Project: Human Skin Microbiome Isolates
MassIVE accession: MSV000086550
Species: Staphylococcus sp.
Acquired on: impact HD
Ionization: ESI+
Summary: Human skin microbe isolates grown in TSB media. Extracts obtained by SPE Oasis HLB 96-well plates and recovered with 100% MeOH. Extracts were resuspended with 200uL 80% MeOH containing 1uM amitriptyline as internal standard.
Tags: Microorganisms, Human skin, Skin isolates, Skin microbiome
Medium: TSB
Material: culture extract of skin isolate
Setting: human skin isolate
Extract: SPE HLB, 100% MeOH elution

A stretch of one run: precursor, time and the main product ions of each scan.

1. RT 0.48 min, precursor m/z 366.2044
- dominant [over 60%]: 110.040,166.037
- major [25 to 60%]: 234.106,235.102,251.134
- minor [5 to 25%]: 86.061,111.043,120.050,138.039,156.051,178.111,190.112,223.137,253.113
- trace [up to 5%]: 116.040,167.039,252.137

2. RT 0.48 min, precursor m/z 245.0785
- dominant [over 60%]: 181.074
- major [25 to 60%]: 125.041
- minor [5 to 25%]: 153.076,182.077

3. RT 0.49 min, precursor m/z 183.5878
- dominant [over 60%]: 110.040
- minor [5 to 25%]: 83.024,86.061,93.010,156.051
- trace [up to 5%]: 70.026,111.042

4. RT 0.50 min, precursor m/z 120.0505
- dominant [over 60%]: 103.022
- major [25 to 60%]: 77.001,91.019
- minor [5 to 25%]: 95.015,102.014,104.024,105.012,118.035,120.050
- trace [up to 5%]: 65.000,92.023

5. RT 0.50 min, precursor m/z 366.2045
- dominant [over 60%]: 110.040
- major [25 to 60%]: 166.037,234.106,235.102,251.134
- minor [5 to 25%]: 86.061,105.037,111.042,120.051,138.038,156.051,178.111,181.075,190.112,223.137,253.113
- trace [up to 5%]: 167.039

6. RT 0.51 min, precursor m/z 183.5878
- dominant [over 60%]: 110.040
- minor [5 to 25%]: 83.024,86.061,93.010
- trace [up to 5%]: 70.026,111.043,116.040,156.051

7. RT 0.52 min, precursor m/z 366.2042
- dominant [over 60%]: 110.040,181.074
- major [25 to 60%]: 105.037,166.037,234.105,235.102,251.133
- minor [5 to 25%]: 86.060,106.041,111.043,116.039,120.051,122.066,125.041,138.038,156.051,178.111,182.077,190.112,223.137,245.078,253.113
- trace [up to 5%]: 167.040,179.115

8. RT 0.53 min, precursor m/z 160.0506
- dominant [over 60%]: 130.036
- major [25 to 60%]: 132.052,143.046,160.051
- minor [5 to 25%]: 115.023,117.027,131.041,142.037
- trace [up to 5%]: 158.035

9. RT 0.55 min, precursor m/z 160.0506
- dominant [over 60%]: 130.036
- major [25 to 60%]: 132.052,143.046,160.050
- minor [5 to 25%]: 115.023,117.027,131.042,142.038

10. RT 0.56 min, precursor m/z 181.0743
- dominant [over 60%]: 125.041,181.074
- minor [5 to 25%]: 70.027,84.009,98.026,110.040,153.077
- trace [up to 5%]: 83.025,93.010

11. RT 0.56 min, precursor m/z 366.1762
- dominant [over 60%]: 181.075
- major [25 to 60%]: 105.037
- minor [5 to 25%]: 106.041,110.040,122.067,182.078,245.079
- trace [up to 5%]: 125.041,166.036

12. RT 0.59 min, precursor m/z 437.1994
- dominant [over 60%]: 136.048,203.082
- major [25 to 60%]: 110.040,156.051
- minor [5 to 25%]: 70.026,86.061,137.051,204.085,207.093,235.097
- trace [up to 5%]: 156.113,230.095
